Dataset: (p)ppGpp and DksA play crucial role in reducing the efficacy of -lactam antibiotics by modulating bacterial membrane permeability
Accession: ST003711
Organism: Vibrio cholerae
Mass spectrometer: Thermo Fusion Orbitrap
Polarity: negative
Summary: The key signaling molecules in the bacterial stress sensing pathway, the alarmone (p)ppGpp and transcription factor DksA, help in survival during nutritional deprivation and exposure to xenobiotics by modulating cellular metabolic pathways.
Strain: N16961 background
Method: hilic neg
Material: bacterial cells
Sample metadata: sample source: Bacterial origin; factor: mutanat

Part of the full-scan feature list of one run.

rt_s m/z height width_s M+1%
490 466.8702 1.1e4 380 -
490 232.8375 7.6e3 129 -
490 248.8688 5.0e3 53 -
492 157.1233 3.0e4 60 -
492 378.9044 6.6e3 20 -
494 101.0242 4.6e4 124 -
494 108.9018 4.3e4 14 -
494 194.9466 2.0e4 131 -
494 116.0715 1.7e4 693 -
494 290.8613 7.1e3 96 -
494 225.1861 7.0e3 99 -
494 80.9166 6.1e3 66 -
494 127.0763 5.9e3 430 -
494 588.8088 4.9e3 37 -
495 142.0201 4.9e4 71 -
495 630.8196 6.8e3 62 -
495 286.8069 5.3e3 18 -
497 382.8864 5.3e3 74 -
497 111.0086 5.2e3 90 -
497 148.0515 5.0e3 37 -
499 178.8429 1.6e4 227 -
499 71.0136 7.8e3 204 -
499 191.1077 6.6e3 177 -
499 264.9137 5.5e3 74 -
501 129.0192 6.4e3 129 -
501 241.1810 5.5e3 175 -
501 452.8938 5.3e3 69 -
503 408.8284 8.9e3 356 -
503 404.8124 6.8e3 175 -
504 165.0192 2.4e4 759 -
504 115.0035 1.2e4 89 -
504 378.8856 7.5e3 152 -
504 388.8385 6.9e3 62 -
504 470.8415 5.4e3 58 -
504 141.0920 5.4e3 131 -
506 606.7756 7.3e3 60 -
506 234.1582 6.5e3 126 -
506 392.7970 5.8e3 119 -
506 482.7610 5.5e3 89 -
508 98.9667 5.0e4 35 -
508 157.1233 3.2e4 73 -
508 392.9378 1.1e4 373 -
508 131.0348 7.9e3 92 -
508 432.8728 7.5e3 289 -
508 412.8829 7.3e3 99 -
508 608.7725 5.1e3 60 -
508 100.0038 5.0e3 55 -
510 170.9021 1.1e4 195 -
510 410.8202 5.1e3 50 -
511 129.0555 3.5e4 28 -
511 243.0754 2.7e4 14 -
511 227.1014 1.9e4 11 -
511 219.0309 1.5e4 11 -
511 203.0569 1.1e4 12 -
511 180.8399 9.7e3 32 -
511 246.0499 9.1e3 12 -
511 312.8488 6.8e3 209 -
511 230.0759 6.7e3 9 -
511 510.8602 5.7e3 90 -
511 221.0668 5.1e3 64 -
513 183.1026 5.5e3 89 -
513 295.2029 5.3e3 30 -
513 173.1182 5.2e3 62 -
513 221.0280 5.1e3 11 -
515 99.0198 6.2e3 39 -
515 236.9714 5.6e3 147 -
517 131.0824 1.6e4 18 -
517 474.2218 9.1e3 172 -
517 145.0505 6.0e3 147 -
517 247.0371 5.3e3 12 -
517 435.2697 5.2e3 43 -
517 155.0713 5.1e3 48 -
518 416.8413 7.4e3 200 -
518 271.0816 6.5e3 18 -
518 255.1076 5.3e3 11 -
520 247.1705 1.6e4 447 -
520 330.8798 8.7e3 170 -
520 112.0402 5.1e3 89 -
522 151.0611 9.8e3 74 -
522 526.7689 7.0e3 62 -
522 387.2755 6.2e3 78 -
522 352.9970 5.1e3 39 -
524 406.9495 5.0e3 16 -
524 135.0310 4.8e3 18 -
526 134.0471 3.4e4 28 -
526 318.8644 8.4e3 90 -
526 486.8155 6.1e3 87 -
526 135.8946 5.7e3 174 -
526 164.0352 4.9e3 21 -
527 330.8147 1.2e4 149 -
527 426.7941 8.8e3 128 -
527 624.7463 5.9e3 44 -
527 508.7985 5.3e3 32 -
527 622.7491 4.9e3 76 -
529 306.8353 7.0e3 200 -
529 572.7769 5.3e3 20 -
531 418.3258 6.5e3 147 -
531 134.0358 6.0e3 142 -
533 180.8400 1.0e4 41 -
533 524.7715 9.1e3 27 -
